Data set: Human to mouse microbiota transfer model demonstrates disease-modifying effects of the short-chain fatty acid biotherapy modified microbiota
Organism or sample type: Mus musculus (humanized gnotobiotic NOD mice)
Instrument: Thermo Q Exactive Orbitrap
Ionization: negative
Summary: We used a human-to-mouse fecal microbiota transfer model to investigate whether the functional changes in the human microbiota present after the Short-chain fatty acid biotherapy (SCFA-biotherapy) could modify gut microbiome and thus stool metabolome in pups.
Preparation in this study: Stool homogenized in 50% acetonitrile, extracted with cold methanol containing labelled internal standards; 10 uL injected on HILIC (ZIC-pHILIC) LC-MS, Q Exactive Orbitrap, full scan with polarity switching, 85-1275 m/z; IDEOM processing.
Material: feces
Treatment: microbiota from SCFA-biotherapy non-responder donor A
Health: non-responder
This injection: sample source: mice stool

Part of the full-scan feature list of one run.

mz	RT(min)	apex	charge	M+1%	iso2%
330.1423	15.49	1.1e6	1	14	-
163.9996	15.49	6.1e5	-	-	-
199.0247	15.49	5.5e5	-	-	-
301.0790	15.49	3.8e5	-	-	-
125.0063	15.49	3.8e5	-	-	-
394.1111	15.49	3.6e5	1	29	-
206.9966	15.49	3.2e5	-	-	-
369.1295	15.49	2.6e5	-	-	-
103.0399	15.49	2.1e5	-	-	-
508.1527	15.49	2.0e5	-	-	-
343.9942	15.50	1.7e6	-	-	-
258.0380	15.50	8.0e5	-	-	-
236.0306	15.50	4.4e5	-	-	-
399.0455	15.50	4.1e5	-	-	-
319.0973	15.50	3.7e5	-	-	-
123.9977	15.50	3.0e5	-	-	-
300.0712	15.50	2.6e5	-	-	-
335.1032	15.50	2.4e5	-	-	-
237.0070	15.50	2.2e5	-	-	-
124.0199	15.50	2.1e5	-	-	-
337.0942	15.52	3.9e5	-	-	-
802.5081	15.52	2.2e5	-	-	-
223.9633	15.52	2.0e5	-	-	-
466.1228	15.53	7.2e5	1	21	-
123.9910	15.53	3.1e5	-	-	-
576.3422	15.55	4.7e5	-	-	-
203.1036	15.55	4.2e5	-	-	-
117.0045	15.55	4.1e5	-	-	-
357.1041	15.55	3.6e5	-	-	-
117.0346	15.55	2.7e5	-	-	-
419.1303	15.56	2.1e6	1	21	7
402.1030	15.56	9.7e5	1	23	-
281.1253	15.56	7.7e5	1	18	10
259.0819	15.56	3.8e5	-	-	-
459.1389	15.56	3.4e5	-	-	-
336.1490	15.56	2.6e5	-	-	-
182.0126	15.58	1.8e6	-	-	-
493.2811	15.58	7.7e5	-	-	-
275.1246	15.58	4.8e5	-	-	-
557.1880	15.58	3.3e5	-	-	-
434.2133	15.58	2.5e5	-	-	-
351.0383	15.58	2.4e5	-	-	-
117.0105	15.61	4.2e5	-	-	-
117.0260	15.61	4.0e5	-	-	-
389.0717	15.61	2.1e5	-	-	-
302.1359	15.61	2.1e5	-	-	-
335.1457	15.63	1.6e6	-	-	-
338.0875	15.63	4.7e5	-	-	-
366.0493	15.63	3.5e5	-	-	-
195.0409	15.64	1.4e6	-	-	-
273.1452	15.64	6.6e5	1	18	-
308.0984	15.64	5.9e5	1	18	-
450.1989	15.64	3.7e5	-	-	-
449.1190	15.64	2.3e5	-	-	-
313.1030	15.64	2.1e5	-	-	-
300.0846	15.64	2.1e5	-	-	-
167.0347	15.66	1.0e6	-	-	-
99.0086	15.66	5.5e5	-	-	-
270.1206	15.66	4.9e5	-	-	-
264.0512	15.66	3.5e5	-	-	-
129.0192	15.67	7.6e5	-	-	-
272.0770	15.67	4.8e5	-	-	-
343.0823	15.67	4.4e5	-	-	-
329.1464	15.67	3.3e5	-	-	-
154.9751	15.67	2.4e5	-	-	-
171.0410	15.67	2.2e5	-	-	-
222.0772	15.69	3.6e5	-	-	-
943.1750	15.69	2.2e5	-	-	-
295.0667	15.69	2.2e5	-	-	-
444.1796	15.69	2.1e5	-	-	-
432.1733	15.70	6.0e5	-	-	-
117.0309	15.70	3.0e5	-	-	-
322.1139	15.70	2.8e5	-	-	-
408.1995	15.70	2.4e5	-	-	-
148.0613	15.70	2.1e5	-	-	-
321.1304	15.70	2.1e5	-	-	-
260.0408	15.72	8.0e5	-	-	-
471.0849	15.72	4.9e5	2	44	-
294.0828	15.72	4.7e5	1	18	-
284.0890	15.72	3.6e5	-	-	-
139.0011	15.72	3.2e5	-	-	-
280.0685	15.72	2.8e5	-	-	-
260.0232	15.72	2.6e5	-	-	-
251.0553	15.73	5.1e5	-	-	-
346.0555	15.73	5.1e5	-	-	-
495.1688	15.73	2.6e5	-	-	-
470.1482	15.73	2.2e5	-	-	-
313.7211	15.73	2.1e5	-	-	-
346.1144	15.73	2.0e5	-	-	-
132.0664	15.75	1.7e6	1	6	-
358.1613	15.75	8.7e5	1	18	-
443.1775	15.75	7.5e5	-	-	-
210.0517	15.75	4.7e5	-	-	-
468.1500	15.75	4.7e5	-	-	-
154.0508	15.76	5.9e5	-	-	-
204.9809	15.76	2.4e5	-	-	-
233.0775	15.78	3.6e5	-	-	-
405.1144	15.79	1.3e6	1	19	-
305.0877	15.79	1.1e6	-	-	-
210.9917	15.81	8.4e5	-	-	-
